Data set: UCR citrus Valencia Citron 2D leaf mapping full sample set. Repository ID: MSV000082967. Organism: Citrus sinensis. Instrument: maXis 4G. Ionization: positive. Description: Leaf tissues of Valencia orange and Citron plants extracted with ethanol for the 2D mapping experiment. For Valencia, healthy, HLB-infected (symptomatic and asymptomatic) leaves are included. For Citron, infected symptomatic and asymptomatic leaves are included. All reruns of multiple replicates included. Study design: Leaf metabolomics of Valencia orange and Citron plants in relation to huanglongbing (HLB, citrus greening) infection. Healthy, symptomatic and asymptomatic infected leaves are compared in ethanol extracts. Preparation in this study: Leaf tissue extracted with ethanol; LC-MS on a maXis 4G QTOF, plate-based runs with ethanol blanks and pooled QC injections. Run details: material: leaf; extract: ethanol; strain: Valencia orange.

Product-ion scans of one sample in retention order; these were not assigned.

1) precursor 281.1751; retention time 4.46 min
93.070 / 0.074
97.105 / 0.065
107.085 / 0.067
123.079 / 0.061
133.101 / 0.093
147.118 / 0.107
161.137 / 0.120
177.039 / 0.076
179.141 / 0.061
207.066 / 0.078
207.137 / 0.154
249.044 / 0.069
256.075 / 0.111
262.097 / 0.067
263.029 / 0.065
264.169 / 0.065
273.329 / 0.067
281.178 / 1.000

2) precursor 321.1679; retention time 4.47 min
143.880 / 0.152
176.910 / 0.068
185.087 / 0.128
208.982 / 0.076
223.133 / 0.100
232.860 / 0.092
267.034 / 0.068
275.106 / 0.120
281.245 / 0.056
321.167 / 1.000

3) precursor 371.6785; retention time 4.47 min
129.024 / 0.070
141.084 / 0.074
165.058 / 0.088
174.052 / 0.074
185.043 / 0.100
199.077 / 0.079
216.089 / 0.070
252.110 / 0.086
315.084 / 0.105
316.088 / 0.105
327.655 / 0.112
343.081 / 1.000
344.087 / 0.337
349.663 / 0.137
350.178 / 0.121
357.097 / 0.219
358.108 / 0.167
371.678 / 0.621

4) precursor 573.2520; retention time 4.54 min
247.086 / 0.026
257.158 / 0.027
295.111 / 0.022
318.069 / 0.022
341.028 / 0.025
414.160 / 0.032
451.936 / 0.030
456.183 / 0.023
491.052 / 0.027
505.659 / 0.028
506.380 / 0.029
510.043 / 0.030
512.989 / 0.026
519.519 / 0.025
529.997 / 0.029
531.005 / 0.033
552.816 / 0.024
573.253 / 1.000

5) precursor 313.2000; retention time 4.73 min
105.033 / 0.064
149.060 / 0.209
159.044 / 0.096
177.001 / 0.074
187.018 / 0.077
222.095 / 0.087
223.993 / 0.061
225.153 / 0.096
250.851 / 0.087
251.019 / 0.068
253.900 / 0.061
256.067 / 0.058
270.894 / 0.068
275.199 / 0.071
288.931 / 0.068
302.005 / 0.096
311.213 / 0.077
313.199 / 1.000

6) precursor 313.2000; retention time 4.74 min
102.105 / 0.058
108.016 / 0.051
137.061 / 0.060
149.060 / 0.045
150.065 / 0.139
153.125 / 0.054
180.054 / 0.058
201.059 / 0.049
244.988 / 0.067
250.920 / 0.092
254.054 / 0.141
256.139 / 0.051
264.091 / 0.087
270.975 / 0.060
282.051 / 0.163
287.054 / 0.058
311.241 / 0.076
313.202 / 1.000

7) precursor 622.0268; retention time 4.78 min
123.086 / 0.096
182.995 / 0.068
202.982 / 0.086
245.091 / 0.130
246.916 / 0.205
255.885 / 0.089
273.038 / 0.089
275.119 / 0.092
330.984 / 0.072
371.966 / 0.075
416.839 / 0.089
426.115 / 0.079
436.954 / 0.096
450.162 / 0.127
537.677 / 0.086
539.988 / 0.089
541.008 / 0.092
622.027 / 1.000

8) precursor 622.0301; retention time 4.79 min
111.046 / 0.158
123.978 / 0.110
169.954 / 0.124
226.114 / 0.129
241.942 / 0.144
242.931 / 0.134
246.913 / 0.129
249.931 / 0.115
274.937 / 0.177
288.932 / 0.120
289.950 / 0.129
296.933 / 0.115
321.044 / 0.134
331.950 / 0.134
363.080 / 0.120
405.655 / 0.129
413.963 / 0.153
622.030 / 1.000

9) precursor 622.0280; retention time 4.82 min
229.935 / 0.082
248.917 / 0.076
272.940 / 0.076
289.944 / 0.117
290.006 / 0.079
331.954 / 0.076
355.000 / 0.088
369.831 / 0.088
373.960 / 0.085
380.085 / 0.085
395.126 / 0.158
436.910 / 0.085
457.995 / 0.076
477.996 / 0.098
500.692 / 0.126
518.949 / 0.085
540.012 / 0.101
622.032 / 1.000

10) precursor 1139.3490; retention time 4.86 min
365.067 / 0.034
380.085 / 0.032
395.112 / 1.000
396.116 / 0.238
397.116 / 0.028
767.228 / 0.148
767.289 / 0.022
768.236 / 0.048

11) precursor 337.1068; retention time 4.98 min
82.982 / 0.105
128.004 / 0.082
145.052 / 0.086
145.099 / 0.125
171.118 / 0.094
209.039 / 0.090
216.034 / 0.129
231.100 / 0.094
242.207 / 0.090
257.921 / 0.094
267.052 / 0.086
280.163 / 0.090
300.015 / 0.121
314.216 / 0.082
315.986 / 0.082
316.039 / 0.082
316.077 / 0.086
337.105 / 1.000

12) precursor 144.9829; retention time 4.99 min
84.957 / 0.077
117.026 / 0.066
121.967 / 1.000
122.017 / 0.043
131.962 / 0.308
132.155 / 0.054
142.017 / 0.066
144.981 / 0.818

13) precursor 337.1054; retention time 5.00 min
163.108 / 0.077
166.134 / 0.065
200.939 / 0.068
206.970 / 0.038
215.006 / 0.056
223.067 / 0.089
267.005 / 0.109
288.979 / 0.065
295.045 / 0.068
296.054 / 0.074
306.829 / 0.080
313.032 / 0.086
314.939 / 0.033
315.233 / 0.062
315.916 / 0.083
315.955 / 0.056
335.222 / 0.062
337.108 / 1.000

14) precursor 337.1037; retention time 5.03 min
97.062 / 0.057
121.102 / 0.053
135.117 / 0.059
179.017 / 0.082
211.011 / 0.068
219.196 / 0.062
244.911 / 0.059
264.983 / 0.071
268.971 / 0.059
273.100 / 0.075
275.957 / 0.055
291.006 / 0.062
305.878 / 0.055
311.060 / 0.078
319.034 / 0.064
334.386 / 0.082
335.383 / 0.059
337.106 / 1.000

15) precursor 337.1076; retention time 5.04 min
84.047 / 0.111
143.100 / 0.080
161.010 / 0.108
170.999 / 0.125
177.056 / 0.250
226.980 / 0.090
228.073 / 0.198
271.837 / 0.097
275.940 / 0.104
293.069 / 0.087
295.979 / 0.083
301.094 / 0.094
303.008 / 0.118
315.932 / 0.090
316.100 / 0.090
321.040 / 0.083
329.963 / 0.087
337.107 / 1.000

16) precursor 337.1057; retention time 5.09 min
160.993 / 0.153
175.994 / 0.076
181.078 / 0.084
192.075 / 0.084
201.084 / 0.108
216.982 / 0.084
239.156 / 0.133
243.017 / 0.084
245.023 / 0.149
257.116 / 0.076
260.964 / 0.088
274.036 / 0.137
289.149 / 0.108
296.135 / 0.092
305.970 / 0.084
308.905 / 0.092
335.191 / 0.088
337.104 / 1.000

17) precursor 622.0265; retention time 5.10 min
87.043 / 0.099
167.035 / 0.070
190.119 / 0.080
197.067 / 0.125
232.126 / 0.077
232.924 / 0.074
245.923 / 0.070
247.918 / 0.077
259.909 / 0.090
279.822 / 0.083
287.950 / 0.077
298.930 / 0.087
305.140 / 0.096
329.959 / 0.093
338.875 / 0.074
544.952 / 0.083
561.055 / 0.083
622.029 / 1.000

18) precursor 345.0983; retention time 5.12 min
89.055 / 0.097
197.011 / 0.115
226.217 / 0.083
227.872 / 0.090
227.949 / 0.094
239.009 / 0.076
259.942 / 0.135
263.906 / 0.073
266.877 / 0.104
282.845 / 0.069
306.981 / 0.122
313.066 / 0.090
314.045 / 0.076
317.056 / 0.153
329.074 / 0.083
330.079 / 0.156
331.075 / 0.097
345.102 / 1.000

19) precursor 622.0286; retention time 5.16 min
125.984 / 0.059
133.079 / 0.067
206.960 / 0.056
208.037 / 0.056
227.144 / 0.101
238.910 / 0.059
245.943 / 0.059
272.926 / 0.056
285.957 / 0.073
287.950 / 0.073
354.931 / 0.092
370.954 / 0.056
418.865 / 0.073
475.986 / 0.073
534.026 / 0.059
540.015 / 0.101
603.221 / 0.059
622.032 / 1.000

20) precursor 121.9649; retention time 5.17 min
97.027 / 0.055
107.023 / 0.105
109.031 / 0.092
121.963 / 1.000

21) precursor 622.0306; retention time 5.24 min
123.995 / 0.097
178.999 / 0.075
184.948 / 0.064
204.945 / 0.072
217.108 / 0.109
239.911 / 0.061
281.070 / 0.072
327.952 / 0.061
391.969 / 0.078
426.062 / 0.078
477.754 / 0.114
481.993 / 0.061
500.754 / 0.064
506.552 / 0.072
541.018 / 0.061
558.009 / 0.128
560.092 / 0.064
622.029 / 1.000

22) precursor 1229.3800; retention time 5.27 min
395.076 / 0.200
396.074 / 0.033
410.096 / 0.069
425.120 / 1.000
426.121 / 0.206
427.124 / 0.065
827.255 / 0.103
828.247 / 0.029
828.273 / 0.032

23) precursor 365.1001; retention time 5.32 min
95.048 / 0.039
149.145 / 0.027
170.120 / 0.026
241.180 / 0.030
243.959 / 0.027
269.179 / 0.028
291.022 / 0.037
308.911 / 0.030
313.074 / 0.036
319.068 / 0.036
323.201 / 0.033
331.248 / 0.031
335.056 / 0.066
343.118 / 0.161
345.128 / 0.036
349.241 / 0.081
351.274 / 0.079
365.102 / 1.000

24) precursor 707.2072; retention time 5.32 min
145.028 / 0.195
306.113 / 0.075
336.077 / 0.187
341.108 / 0.079
343.138 / 0.075
358.379 / 0.162
364.116 / 0.133
365.101 / 1.000
366.114 / 0.436
391.176 / 0.091
397.145 / 0.083
407.947 / 0.087
492.880 / 0.095
510.991 / 0.079
579.986 / 0.083
609.197 / 0.145
622.186 / 0.141
662.903 / 0.079

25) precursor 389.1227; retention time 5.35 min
132.090 / 0.044
244.964 / 0.044
265.054 / 0.042
267.066 / 0.057
285.082 / 0.061
288.069 / 0.093
313.072 / 0.167
314.086 / 0.064
315.049 / 0.055
327.094 / 0.057
330.947 / 0.047
331.087 / 0.307
341.062 / 0.049
356.085 / 0.100
356.106 / 0.114
374.101 / 0.078
387.174 / 0.044
389.126 / 1.000

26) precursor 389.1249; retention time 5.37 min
145.104 / 0.094
153.043 / 0.097
170.058 / 0.104
177.052 / 0.097
182.954 / 0.107
268.974 / 0.138
276.216 / 0.101
285.038 / 0.094
309.266 / 0.117
313.073 / 0.373
316.050 / 0.097
331.083 / 0.235
335.956 / 0.131
355.083 / 0.111
356.094 / 0.450
359.076 / 0.235
374.105 / 0.161
389.126 / 1.000

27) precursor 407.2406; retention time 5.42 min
163.039 / 0.035
265.049 / 0.041
299.985 / 0.040
324.326 / 0.042
331.978 / 0.033
356.096 / 0.034
357.927 / 0.047
362.992 / 0.042
366.121 / 0.033
371.987 / 0.039
374.132 / 0.035
377.925 / 0.038
379.173 / 0.035
386.655 / 0.036
389.718 / 0.062
396.356 / 0.040
403.142 / 0.059
407.242 / 1.000

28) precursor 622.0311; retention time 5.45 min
170.019 / 0.100
206.992 / 0.125
245.941 / 0.085
333.389 / 0.125
337.175 / 0.085
373.967 / 0.092
400.946 / 0.096
405.040 / 0.122
455.985 / 0.133
463.667 / 0.089
504.424 / 0.089
520.074 / 0.081
535.071 / 0.111
540.022 / 0.140
542.240 / 0.085
558.017 / 0.081
619.756 / 0.129
622.027 / 1.000

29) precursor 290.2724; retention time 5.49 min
95.057 / 0.069
121.966 / 0.071
144.995 / 0.061
164.982 / 0.095
173.130 / 0.057
174.152 / 0.106
209.950 / 0.071
222.020 / 0.064
240.034 / 0.083
242.251 / 0.293
243.044 / 0.057
243.259 / 0.066
248.944 / 0.080
255.003 / 0.064
259.954 / 0.057
266.039 / 0.080
275.175 / 0.069
290.270 / 1.000

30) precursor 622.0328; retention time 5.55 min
165.002 / 0.100
177.058 / 0.096
205.928 / 0.068
245.912 / 0.068
269.937 / 0.080
274.933 / 0.072
277.851 / 0.088
280.053 / 0.068
337.105 / 0.068
373.930 / 0.080
414.019 / 0.084
475.970 / 0.072
482.835 / 0.108
489.875 / 0.127
497.124 / 0.068
576.976 / 0.080
615.981 / 0.092
622.030 / 1.000

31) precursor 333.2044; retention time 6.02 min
151.010 / 0.079
160.139 / 0.050
162.018 / 0.069
205.020 / 0.077
209.005 / 0.065
212.902 / 0.079
267.962 / 0.077
271.195 / 0.119
285.058 / 0.092
286.040 / 0.062
287.065 / 0.082
287.111 / 0.062
291.280 / 0.062
292.890 / 0.074
303.190 / 0.057
309.970 / 0.055
331.387 / 0.087
333.206 / 1.000

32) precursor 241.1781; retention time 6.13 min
81.031 / 1.000
139.072 / 0.289
140.076 / 0.065
145.127 / 0.074
149.048 / 0.070
153.088 / 0.339
159.056 / 0.070
163.033 / 0.076
178.031 / 0.070
180.026 / 0.072
180.069 / 0.076
183.136 / 0.292
187.015 / 0.072
195.133 / 0.092
203.008 / 0.070
211.133 / 0.081
226.051 / 0.090
239.087 / 0.074

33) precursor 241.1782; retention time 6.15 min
81.032 / 1.000
88.074 / 0.094
106.085 / 0.185
110.069 / 0.273
139.073 / 0.837
140.079 / 0.125
142.062 / 0.293
153.081 / 0.125
154.089 / 0.091
161.061 / 0.094
168.112 / 0.108
169.042 / 0.234
177.007 / 0.103
178.063 / 0.182
183.134 / 0.191
200.977 / 0.157
236.091 / 0.131
237.005 / 0.094

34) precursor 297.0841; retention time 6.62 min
100.076 / 0.184
149.084 / 0.310
158.932 / 0.195
184.888 / 0.230
190.001 / 0.299
191.000 / 0.345
192.979 / 0.287
226.045 / 0.241
243.217 / 0.161
265.021 / 0.425
266.034 / 0.218
267.018 / 0.230
278.008 / 0.356
281.050 / 1.000
282.046 / 0.425
283.036 / 0.506
284.027 / 0.299
295.126 / 0.391

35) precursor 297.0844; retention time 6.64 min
207.034 / 0.166
216.943 / 0.199
221.024 / 0.159
224.042 / 0.212
225.010 / 0.245
227.023 / 0.192
234.037 / 0.172
247.086 / 0.166
248.990 / 0.252
265.023 / 0.318
266.022 / 0.384
267.002 / 0.384
269.006 / 0.199
281.049 / 1.000
282.056 / 0.358
283.027 / 0.444
284.033 / 0.517
297.084 / 0.192

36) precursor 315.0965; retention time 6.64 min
151.021 / 0.103
160.001 / 0.100
164.978 / 0.075
181.115 / 0.078
207.033 / 0.252
209.009 / 0.131
210.029 / 0.134
223.066 / 0.782
224.066 / 0.249
225.044 / 1.000
226.047 / 0.084
227.031 / 0.190
265.014 / 0.081
266.016 / 0.118
283.040 / 0.122
297.082 / 0.093
299.063 / 0.455
300.065 / 0.174

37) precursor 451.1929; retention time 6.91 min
369.146 / 0.348
387.152 / 0.368
405.166 / 0.696
423.153 / 0.221
426.125 / 0.368
426.159 / 0.230
427.133 / 0.382
428.138 / 0.368
428.177 / 0.593
429.180 / 0.274
430.187 / 0.323
444.148 / 1.000
445.164 / 0.299
446.151 / 0.392
446.187 / 0.402
447.205 / 0.201
448.665 / 0.338
449.677 / 0.230

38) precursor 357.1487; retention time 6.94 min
177.983 / 0.064
211.131 / 0.047
254.853 / 0.047
273.090 / 0.049
276.862 / 0.049
285.107 / 0.064
294.998 / 0.041
298.066 / 0.041
299.156 / 0.054
313.181 / 0.045
314.187 / 0.047
323.159 / 0.052
331.192 / 0.043
333.189 / 0.045
348.187 / 0.041
355.236 / 0.041
355.274 / 0.052
357.149 / 1.000

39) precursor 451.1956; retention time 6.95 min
351.136 / 0.150
369.142 / 0.182
405.163 / 0.361
407.668 / 0.146
410.166 / 0.161
410.682 / 0.214
426.141 / 1.000
428.176 / 0.632
429.164 / 0.193
430.182 / 0.229
444.155 / 0.614
445.165 / 0.207
446.148 / 0.204
446.191 / 0.375
447.136 / 0.207
447.186 / 0.257
448.180 / 0.264
449.677 / 0.529

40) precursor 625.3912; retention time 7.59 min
155.078 / 0.032
199.096 / 0.040
212.903 / 0.030
234.189 / 0.027
246.116 / 0.028
252.928 / 0.029
309.944 / 0.023
344.933 / 0.024
353.862 / 0.028
375.216 / 0.024
401.162 / 0.024
455.993 / 0.026
513.224 / 0.026
553.304 / 0.033
622.029 / 0.127
623.056 / 0.030
623.132 / 0.027
625.391 / 1.000

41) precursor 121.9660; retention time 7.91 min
116.951 / 0.078
121.963 / 1.000

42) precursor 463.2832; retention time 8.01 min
183.047 / 0.155
188.108 / 0.048
201.050 / 0.061
263.230 / 0.078
276.156 / 0.052
335.250 / 0.050
337.230 / 0.053
337.276 / 1.000
338.294 / 0.102
366.984 / 0.060
387.746 / 0.048
400.243 / 0.072
419.246 / 0.065
441.267 / 0.057
445.264 / 0.090
452.230 / 0.052
453.283 / 0.065
461.302 / 0.063

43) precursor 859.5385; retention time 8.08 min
155.064 / 0.035
291.250 / 0.029
307.099 / 0.037
332.969 / 0.028
419.226 / 0.027
523.277 / 0.027
595.323 / 0.049
607.299 / 0.028
657.885 / 0.036
685.417 / 0.033
773.429 / 0.170
774.423 / 0.042
782.767 / 0.030
787.436 / 0.027
839.501 / 0.028
855.572 / 0.096
856.582 / 0.033
859.536 / 1.000

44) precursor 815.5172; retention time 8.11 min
204.188 / 0.013
243.108 / 0.019
247.211 / 0.021
375.207 / 0.018
391.217 / 0.013
435.221 / 0.025
463.254 / 0.020
567.303 / 0.021
729.291 / 0.013
729.407 / 0.150
730.409 / 0.046
730.459 / 0.014
731.409 / 0.021
732.448 / 0.015
769.407 / 0.013
811.562 / 0.071
812.557 / 0.023
815.516 / 1.000

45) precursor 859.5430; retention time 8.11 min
127.037 / 0.018
218.076 / 0.016
247.205 / 0.028
257.005 / 0.016
273.151 / 0.014
479.243 / 0.022
496.257 / 0.016
567.302 / 0.019
595.326 / 0.023
644.004 / 0.021
773.431 / 0.107
774.434 / 0.030
775.434 / 0.020
842.003 / 0.014
855.579 / 0.061
856.585 / 0.028
856.674 / 0.014
859.543 / 1.000

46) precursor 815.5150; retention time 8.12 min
199.094 / 0.010
215.092 / 0.015
244.125 / 0.011
271.149 / 0.010
287.154 / 0.012
375.198 / 0.012
463.260 / 0.019
552.305 / 0.013
567.302 / 0.019
683.460 / 0.015
729.407 / 0.069
730.416 / 0.036
731.419 / 0.031
794.524 / 0.017
795.537 / 0.014
811.570 / 0.036
812.570 / 0.019
815.513 / 1.000

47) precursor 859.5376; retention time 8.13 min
93.077 / 0.014
133.086 / 0.014
155.071 / 0.017
199.095 / 0.013
243.120 / 0.019
247.212 / 0.014
303.136 / 0.014
331.177 / 0.015
463.269 / 0.012
507.277 / 0.035
523.269 / 0.022
595.320 / 0.012
773.422 / 0.049
774.446 / 0.037
855.586 / 0.058
856.608 / 0.024
857.609 / 0.014
859.542 / 1.000

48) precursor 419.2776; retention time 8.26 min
158.075 / 0.046
189.055 / 0.041
237.220 / 0.044
240.024 / 0.044
244.983 / 0.054
253.103 / 0.031
290.146 / 0.048
319.185 / 0.050
321.231 / 0.061
322.936 / 0.059
345.186 / 0.050
375.981 / 0.048
379.993 / 0.031
416.749 / 0.113
419.278 / 1.000

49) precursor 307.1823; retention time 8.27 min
147.054 / 0.065
161.134 / 0.309
177.058 / 0.018
180.948 / 0.019
216.013 / 0.016
217.895 / 0.020
220.872 / 0.021
266.874 / 0.020
267.087 / 0.018
277.102 / 0.017
283.958 / 0.016
284.165 / 0.045
285.175 / 0.018
286.022 / 0.017
290.090 / 0.022
297.118 / 0.021
303.881 / 0.018
307.183 / 1.000

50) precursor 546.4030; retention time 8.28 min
83.010 / 0.303
85.111 / 0.315
89.062 / 0.393
90.061 / 0.292
107.049 / 0.281
135.080 / 0.405
139.929 / 0.337
147.116 / 0.337
217.068 / 0.270
340.871 / 0.326
403.233 / 0.337
405.246 / 0.270
460.030 / 0.382
466.265 / 0.303
529.379 / 0.360
530.427 / 0.292
544.013 / 0.326
546.408 / 1.000

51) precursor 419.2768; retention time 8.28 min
123.972 / 0.086
189.074 / 0.168
196.036 / 0.102
199.097 / 0.102
202.891 / 0.094
221.994 / 0.117
262.039 / 0.074
283.956 / 0.043
295.192 / 0.051
333.165 / 0.113
342.850 / 0.129
345.813 / 0.055
398.950 / 0.074
413.733 / 0.062
419.276 / 1.000

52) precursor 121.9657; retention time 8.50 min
80.931 / 0.030
121.966 / 1.000

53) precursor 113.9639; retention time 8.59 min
81.996 / 0.233
90.002 / 0.208
90.988 / 0.145
91.002 / 0.667
91.119 / 0.132
92.002 / 0.201
100.010 / 0.132
101.006 / 0.157
102.009 / 0.120
103.010 / 0.321
104.008 / 0.258
111.014 / 0.170
113.967 / 1.000

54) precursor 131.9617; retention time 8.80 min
107.940 / 0.110
121.927 / 0.042
121.966 / 1.000
131.963 / 0.399

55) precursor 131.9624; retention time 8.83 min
107.941 / 0.056
121.965 / 1.000
122.971 / 0.075
123.965 / 0.045
131.962 / 0.472

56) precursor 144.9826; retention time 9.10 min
103.957 / 0.023
121.967 / 1.000
123.963 / 0.108
131.962 / 0.368
133.961 / 0.040
144.983 / 0.545

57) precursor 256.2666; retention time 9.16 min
97.063 / 0.115
114.961 / 0.043
130.123 / 0.053
140.998 / 0.067
151.157 / 0.069
152.931 / 0.077
157.933 / 0.079
161.004 / 0.057
175.116 / 0.060
177.053 / 0.081
181.087 / 0.055
193.957 / 0.048
209.153 / 0.062
211.066 / 0.045
218.030 / 0.067
220.972 / 0.043
239.132 / 0.053
256.268 / 1.000

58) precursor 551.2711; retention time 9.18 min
182.092 / 0.213
298.315 / 0.254
307.244 / 0.295
340.322 / 0.369
378.210 / 0.205
408.226 / 0.270
421.202 / 0.287
431.229 / 0.262
435.218 / 0.639
436.223 / 0.246
449.224 / 0.221
463.212 / 0.475
478.244 / 0.279
490.199 / 0.262
494.261 / 0.279
521.265 / 0.246
533.258 / 0.688
549.256 / 1.000

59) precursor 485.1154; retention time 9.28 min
99.045 / 0.011
183.974 / 0.013
224.072 / 0.009
230.816 / 0.011
281.171 / 0.014
297.083 / 0.011
305.912 / 0.011
343.104 / 0.015
347.996 / 0.012
373.147 / 0.019
374.732 / 0.016
375.076 / 0.012
443.073 / 0.010
453.775 / 0.014
463.790 / 0.014
466.912 / 0.013
473.425 / 0.013
485.115 / 1.000

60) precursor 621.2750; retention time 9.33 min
364.901 / 0.087
375.165 / 0.112
389.160 / 0.112
404.165 / 0.124
419.222 / 0.073
420.232 / 0.090
433.193 / 0.097
446.210 / 0.148
448.223 / 0.073
473.981 / 0.083
475.255 / 0.146
519.241 / 0.219
521.252 / 0.279
547.239 / 0.284
548.233 / 0.141
549.257 / 0.160
593.282 / 0.252
621.278 / 1.000
